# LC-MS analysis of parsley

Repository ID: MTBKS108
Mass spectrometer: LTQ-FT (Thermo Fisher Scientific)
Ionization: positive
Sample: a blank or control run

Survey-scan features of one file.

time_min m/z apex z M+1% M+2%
72.22 489.2287 1.5e4 1 19 -
72.22 267.1233 1.4e4 1 11 -
72.22 486.0988 9.5e3 - - -
72.22 385.1657 7.2e3 - - -
72.22 414.1412 6.0e3 2 45 -
72.22 285.1339 5.9e3 1 12 -
72.22 488.2660 3.9e3 1 26 -
72.22 457.2348 3.7e3 1 19 -
72.22 523.1314 3.6e3 - - -
72.27 487.1065 6.1e3 1 23 -
72.27 426.1406 5.4e3 - - -
72.36 249.2063 6.3e4 1 10 -
72.41 271.1883 2.9e4 1 8 -
72.41 266.2331 5.7e3 1 12 -
72.55 639.2588 2.1e4 1 28 5
72.67 690.6193 5.1e3 - - -
72.71 409.2653 3.4e3 - - -
72.78 253.1143 6.4e3 - - -
72.81 253.0877 1.0e5 1 2 2
72.81 848.1398 1.8e4 - - -
72.81 849.1322 9.6e3 - - -
72.81 394.0366 9.5e3 - - -
72.81 442.0125 7.0e3 - - -
72.81 251.8784 4.8e3 - - -
72.81 425.0340 4.1e3 - - -
72.85 253.0853 8.4e6 - - -
72.85 598.0594 6.1e3 - - -
72.85 394.6557 4.5e3 - - -
72.85 250.7094 4.1e3 - - -
72.85 250.6868 3.5e3 - - -
72.89 690.6541 1.7e4 - - -
72.89 581.6090 1.6e4 - - -
72.89 613.9121 1.6e4 - - -
72.89 650.0286 1.4e4 - - -
72.89 552.5283 1.4e4 - - -
72.89 480.4549 1.3e4 - - -
72.89 857.1624 1.2e4 1 46 -
72.89 381.0557 1.0e4 - - -
72.89 442.0193 9.9e3 - - -
72.89 253.1144 9.6e3 - - -
72.89 847.0613 8.8e3 - - -
72.89 255.5145 8.2e3 - - -
72.89 502.2999 8.1e3 - - -
72.89 846.0653 8.0e3 - - -
72.89 250.7013 7.9e3 - - -
72.89 180.2894 7.7e3 - - -
72.89 613.9317 6.8e3 - - -
72.89 394.6626 6.2e3 - - -
72.89 960.9523 5.4e3 - - -
72.89 255.5268 5.3e3 - - -
72.89 561.6319 5.2e3 - - -
72.89 250.6897 5.1e3 - - -
72.89 840.1393 4.9e3 - - -
72.89 520.3362 4.9e3 - - -
72.89 1262.7340 4.9e3 1 71 -
72.89 622.0781 4.8e3 - - -
72.89 516.7244 4.7e3 - - -
72.89 520.9642 4.7e3 - - -
72.89 253.0694 4.6e3 - - -
72.89 356.4686 4.5e3 - - -
72.89 451.0689 4.2e3 - - -
72.89 180.7981 3.8e3 - - -
72.89 327.6882 3.6e3 - - -
72.89 220.1781 3.6e3 - - -
72.92 605.0881 3.1e4 1 42 -
72.92 524.1371 3.0e4 2 64 -
72.92 964.8184 2.2e4 - - -
72.92 962.2381 2.0e4 - - -
72.92 581.6015 2.0e4 - - -
72.92 517.7159 2.0e4 - - -
72.92 552.5212 2.0e4 - - -
72.92 843.0917 2.0e4 - - -
72.92 519.2100 2.0e4 1 22 21
72.92 750.2004 1.9e4 - - -
72.92 562.9499 1.9e4 - - -
72.92 967.4123 1.8e4 - - -
72.92 690.6411 1.8e4 - - -
72.92 650.0177 1.7e4 - - -
72.92 526.2124 1.7e4 - - -
72.92 614.7373 1.7e4 - - -
72.92 562.0705 1.6e4 - - -
72.92 516.9720 1.6e4 - - -
72.92 1120.6021 1.6e4 - - -
72.92 747.0850 1.5e4 - - -
72.92 748.6392 1.5e4 - - -
72.92 677.0182 1.4e4 - - -
72.92 673.2181 1.4e4 - - -
72.92 612.6439 1.4e4 - - -
72.92 959.6717 1.4e4 - - -
72.92 561.1940 1.4e4 - - -
72.92 560.3200 1.3e4 - - -
72.92 1381.2257 1.3e4 - - -
72.92 481.1328 1.2e4 - - -
72.92 736.6831 1.2e4 - - -
72.92 856.1574 1.2e4 - - -
72.92 1104.9999 1.1e4 - - -
72.92 502.2944 1.1e4 - - -
72.92 518.4618 1.1e4 - - -
72.92 789.3074 1.1e4 - - -
72.92 610.5647 1.0e4 - - -
72.92 563.8321 9.9e3 - - -
72.92 934.3728 9.6e3 1 71 -
72.92 409.2772 9.5e3 - - -
72.92 518.8357 9.2e3 - - -
72.92 613.6890 9.2e3 - - -
72.92 253.0553 9.0e3 - - -
72.92 565.3695 8.8e3 1 50 -
72.92 250.6969 8.6e3 - - -
72.92 839.1590 8.4e3 - - -
72.92 920.8432 8.2e3 - - -
72.92 483.7201 8.1e3 - - -
72.92 250.6922 8.0e3 - - -
72.92 751.7677 8.0e3 - - -
72.92 381.0499 8.0e3 - - -
72.92 674.4801 7.9e3 - - -
72.92 255.5242 7.8e3 - - -
72.92 966.1137 7.8e3 - - -
72.92 255.5195 7.7e3 - - -
72.92 562.5100 7.5e3 - - -
72.92 481.7770 7.4e3 - - -
72.92 845.0719 7.4e3 - - -
72.92 1353.9827 7.4e3 - - -
72.92 519.5848 7.3e3 2 66 -
72.92 850.0128 7.1e3 - - -
72.92 450.5039 7.0e3 - - -
72.92 483.0707 7.0e3 - - -
72.92 250.6989 6.8e3 - - -
72.92 256.0933 6.6e3 - - -
72.92 250.7041 6.5e3 - - -
72.92 564.7170 6.1e3 - - -
72.92 1227.7703 5.3e3 - - -
72.92 841.1209 5.3e3 - - -
72.92 750.9830 4.7e3 - - -
72.92 963.5272 4.5e3 - - -
72.92 589.1153 4.5e3 - - -
72.92 449.9405 4.1e3 - - -
72.92 749.4191 4.0e3 - - -
72.92 837.2064 3.8e3 - - -
72.92 517.3437 3.7e3 2 84 -
72.92 450.2221 3.7e3 - - -
72.92 449.3787 3.6e3 - - -
72.92 564.2742 3.5e3 - - -
72.92 253.1067 3.4e3 - - -
72.95 532.1232 4.9e4 2 73 -
72.95 595.0591 3.6e4 1 40 34
72.95 776.2140 1.7e4 2 118 -
72.95 251.8879 1.7e4 - - -
72.95 526.1985 1.7e4 - - -
72.95 251.8845 1.6e4 - - -
72.95 254.0829 1.6e4 - - -
72.95 581.5885 1.6e4 - - -
72.95 650.0852 1.5e4 1 36 -
72.95 254.2942 1.5e4 - - -
72.95 1124.1030 1.4e4 - - -
72.95 254.2981 1.4e4 - - -
72.95 675.7468 1.3e4 - - -
72.95 480.4446 1.1e4 - - -
72.95 502.2823 1.1e4 - - -
72.95 1125.8612 1.1e4 - - -
72.95 533.1236 9.3e3 - - -
72.95 409.2681 8.6e3 - - -
72.95 1343.8669 7.9e3 - - -
72.95 254.3010 7.1e3 - - -
72.95 559.4487 7.0e3 - - -
72.95 1348.9042 6.9e3 - - -
72.95 482.0998 6.9e3 - - -
72.95 560.7566 6.9e3 - - -
72.95 516.2302 6.7e3 - - -
72.95 252.6114 6.5e3 2 41 -
72.95 253.0761 5.9e3 - - -
72.95 519.9604 5.8e3 - - -
72.95 253.1156 5.7e3 - - -
72.95 253.0754 5.6e3 - - -
72.95 480.1698 5.3e3 - - -
72.95 424.4780 5.2e3 - - -
72.95 426.5976 5.0e3 - - -
72.95 253.5610 4.9e3 - - -
72.95 448.2590 4.8e3 - - -
72.95 253.0982 4.7e3 - - -
72.95 957.1195 4.7e3 - - -
72.95 480.8111 4.7e3 - - -
72.95 253.0706 4.2e3 - - -
72.95 559.8839 4.2e3 - - -
72.95 622.0902 4.1e3 - - -
72.95 442.0239 3.8e3 - - -
72.95 253.0601 3.8e3 - - -
72.95 356.4611 3.6e3 - - -
72.95 253.0670 3.5e3 - - -
72.99 253.0853 9.4e6 1 13 1
72.99 505.1628 8.4e5 1 28 4
72.99 254.0856 3.0e4 - - -
72.99 613.8982 1.9e4 - - -
72.99 552.5107 1.6e4 - - -
72.99 690.6300 1.6e4 - - -
72.99 650.0056 1.5e4 - - -
72.99 1127.6254 1.4e4 - - -
72.99 1122.3496 1.2e4 - - -
72.99 394.0369 1.1e4 - - -
72.99 254.0918 1.1e4 - - -
72.99 973.5768 9.6e3 1 56 -
72.99 736.6693 9.3e3 - - -
72.99 789.2858 9.2e3 - - -
72.99 381.0446 7.9e3 - - -
72.99 671.9608 7.3e3 - - -
72.99 615.7895 7.3e3 - - -
72.99 518.0886 7.1e3 - - -
72.99 1129.3949 6.7e3 - - -
72.99 480.4903 6.2e3 - - -
72.99 527.1454 5.8e3 - - -
72.99 745.5367 5.3e3 - - -
72.99 849.9964 4.9e3 - - -
72.99 427.0992 4.7e3 - - -
72.99 870.1726 4.4e3 - - -
72.99 527.0713 4.2e3 - - -
72.99 448.5381 4.0e3 - - -
72.99 394.6503 3.7e3 - - -
72.99 327.7076 3.5e3 - - -
73.02 650.1756 7.2e4 2 69 -
73.02 251.8864 1.8e4 - - -
73.02 613.8749 1.5e4 - - -
73.02 254.2960 1.5e4 - - -
73.02 581.5675 1.4e4 - - -
73.02 552.4901 1.3e4 - - -
73.02 253.1146 1.2e4 - - -
73.02 646.0909 1.1e4 - - -
73.02 251.8905 1.1e4 - - -
73.02 254.2914 1.1e4 - - -
73.02 526.1813 1.0e4 - - -
73.02 253.0935 9.4e3 1 26 -
73.02 251.8818 9.0e3 - - -
73.02 250.7068 8.5e3 - - -
73.02 253.0927 8.0e3 - - -
73.02 649.9753 7.6e3 - - -
73.02 479.8495 7.3e3 - - -
73.02 255.5116 7.2e3 - - -
73.02 253.0951 6.9e3 - - -
73.02 736.6423 6.7e3 - - -
73.02 520.7128 6.6e3 - - -
73.02 255.5092 6.4e3 - - -
73.02 418.6110 5.8e3 - - -
73.02 441.9957 4.8e3 - - -
73.02 253.1028 4.1e3 - - -
73.02 1118.8601 4.1e3 - - -
73.02 618.0959 3.9e3 - - -
73.02 517.5917 3.8e3 - - -
73.02 253.0649 3.7e3 - - -
73.02 842.1052 3.6e3 - - -
73.06 847.1367 2.8e4 - - -
73.06 613.8867 1.9e4 - - -
73.06 581.5782 1.7e4 - - -
73.06 552.4997 1.6e4 - - -
73.06 526.1908 1.5e4 - - -
73.06 649.9953 1.4e4 - - -
73.06 658.1617 1.3e4 2 80 -
73.06 480.4361 1.2e4 - - -
73.06 736.6570 9.9e3 - - -
73.06 789.2687 9.1e3 - - -
73.06 502.2737 8.8e3 - - -
73.06 442.0018 8.0e3 - - -
73.06 409.2617 7.8e3 - - -
73.06 255.5171 7.4e3 - - -
73.06 381.0386 7.3e3 - - -
73.06 255.5217 6.6e3 - - -
73.06 250.6946 6.6e3 - - -
73.06 253.0571 6.3e3 - - -
73.06 850.1362 5.7e3 - - -
73.06 409.2552 5.5e3 - - -
73.06 846.1412 5.2e3 - - -
73.06 531.6246 5.2e3 - - -
73.06 253.0584 4.7e3 - - -
73.06 841.1934 4.3e3 - - -
73.06 381.0338 4.2e3 - - -
73.06 253.1005 4.1e3 - - -
73.06 253.1021 3.9e3 - - -
73.06 356.4557 3.6e3 - - -
73.09 690.6185 1.6e4 - - -
73.13 581.5572 6.5e3 - - -
73.13 527.1457 5.0e3 - - -
73.16 480.4513 7.7e3 - - -
73.16 381.0501 5.4e3 - - -
73.16 613.9149 4.3e3 - - -
73.20 480.4262 8.2e3 - - -
73.23 552.5038 7.7e3 - - -
73.23 251.8928 3.5e3 - - -
73.38 330.3366 1.2e4 1 20 -
73.51 359.2613 4.3e3 - - -
73.89 471.2463 6.4e4 1 16 2
73.89 512.2731 2.7e4 1 15 -
73.89 755.5371 7.4e3 1 42 -
73.93 387.1805 2.1e4 1 17 -
74.03 346.3320 6.4e3 1 19 -
74.18 324.2074 1.5e4 1 17 -
74.59 341.2510 2.2e4 - - -
74.69 327.2716 2.2e4 - - -
74.69 454.3689 3.4e3 1 30 -
74.75 249.2064 6.2e3 1 13 -
75.11 344.3165 6.0e3 - - -
75.37 391.2852 9.3e3 - - -
75.42 324.2076 1.5e4 - - -
75.90 402.3587 1.4e4 1 17 -
76.00 472.2509 4.3e3 - - -
76.10 342.2546 3.9e3 - - -
76.25 327.2719 2.6e4 - - -
76.57 341.2512 2.6e4 1 13 -
76.62 324.2076 1.5e4 - - -
76.67 327.0088 5.0e3 1 10 104
76.77 327.2719 2.7e4 - - -
76.82 472.2511 3.4e3 - - -
76.88 461.1383 3.4e3 1 16 -
77.35 359.2619 6.5e3 - - -
77.35 342.2546 3.5e3 1 19 -
77.50 372.3481 7.7e3 1 16 -
77.56 327.2720 2.8e4 - - -
77.66 342.2546 3.6e3 - - -
77.71 327.2719 3.0e4 - - -
77.81 472.2511 3.8e3 - - -
77.86 512.2743 7.4e3 1 22 -
78.07 342.2546 4.8e3 - - -
78.28 364.2704 5.3e3 - - -
78.43 327.2720 3.2e4 - - -
78.43 324.2077 1.5e4 - - -
78.85 342.2547 4.3e3 - - -
79.21 341.2513 3.3e4 1 16 -
79.31 358.3688 2.3e4 1 13 -
79.31 324.2078 1.3e4 - - -
79.37 359.2620 8.7e3 - - -
79.57 343.2669 2.8e4 1 12 -
79.57 798.4523 3.4e3 1 31 -
79.62 314.3425 9.1e3 1 13 -
79.62 342.2547 4.7e3 - - -
79.73 325.2564 4.6e3 - - -
79.83 332.2803 4.1e3 1 17 -
79.88 374.3636 4.0e4 1 16 -
80.03 342.2547 5.2e3 - - -
80.23 324.2077 1.4e4 - - -
80.54 359.2620 9.0e3 - - -
80.59 327.2720 4.0e4 - - -
80.69 324.2078 1.3e4 - - -
81.60 342.2547 5.5e3 - - -
81.60 430.3903 3.9e3 1 19 -
81.81 327.2720 4.2e4 - - -
81.86 324.2078 1.4e4 - - -
81.86 342.2547 5.2e3 - - -
82.01 341.2513 4.0e4 - - -
82.06 540.4278 1.7e4 1 24 3
82.32 328.2755 7.4e3 - - -
82.36 359.2622 7.0e3 - - -
82.47 341.2513 4.1e4 - - -
82.68 342.2547 5.9e3 1 8 -
82.98 324.2079 1.2e4 - - -
82.98 342.2546 6.2e3 - - -
83.13 400.3794 1.4e4 1 18 -
83.33 342.2547 6.4e3 1 9 -
83.48 341.2513 4.9e4 1 14 -
83.48 381.2442 1.5e4 1 14 -
83.53 376.2888 1.3e4 - - -
83.63 390.3045 9.0e3 1 13 -
84.14 818.3640 3.8e3 1 34 -
84.49 345.2829 5.3e3 - - -
84.49 342.2548 4.4e3 - - -
84.79 342.2548 4.5e3 - - -
84.84 323.2410 3.7e3 - - -
85.29 327.2720 5.6e4 - - -
85.34 468.4429 4.6e3 1 24 -
85.39 394.2996 4.1e3 - - -
85.54 324.2079 1.2e4 - - -
85.64 342.2550 4.6e3 - - -
86.00 327.2721 6.0e4 - - -
86.05 345.2832 5.3e3 - - -
86.09 342.2547 3.8e3 - - -
86.14 327.2720 6.0e4 - - -
86.49 327.2721 5.8e4 - - -
86.49 342.2548 3.4e3 - - -
86.69 342.2550 3.8e3 - - -
86.74 324.2081 1.1e4 - - -
86.84 355.3233 3.3e3 - - -
87.30 324.2080 1.1e4 - - -
87.40 345.2832 5.6e3 - - -
87.54 440.3599 6.7e3 1 17 -
87.64 568.4596 3.8e4 1 29 2
87.64 423.3333 8.4e3 - - -
87.74 329.2879 4.7e3 - - -
87.79 426.2897 4.3e3 - - -
87.99 327.2721 6.3e4 - - -
88.09 341.2517 2.5e4 1 15 -
88.14 355.3231 4.0e3 - - -
88.19 327.2720 6.4e4 1 17 2
88.29 428.3392 4.1e3 1 18 -
88.34 327.0792 4.3e3 1 15 -
88.54 549.4898 2.2e4 - - -
88.64 297.2433 6.9e3 - - -
88.64 708.4934 3.7e3 1 31 -
88.68 327.2721 6.5e4 - - -
88.78 267.1728 5.6e3 1 10 -
88.98 664.4666 5.7e3 1 26 -
88.98 355.3232 3.7e3 - - -
89.07 328.2757 1.1e4 - - -
89.12 345.2832 5.7e3 - - -
89.32 338.3426 1.8e4 - - -
89.32 620.4402 5.1e3 1 24 -
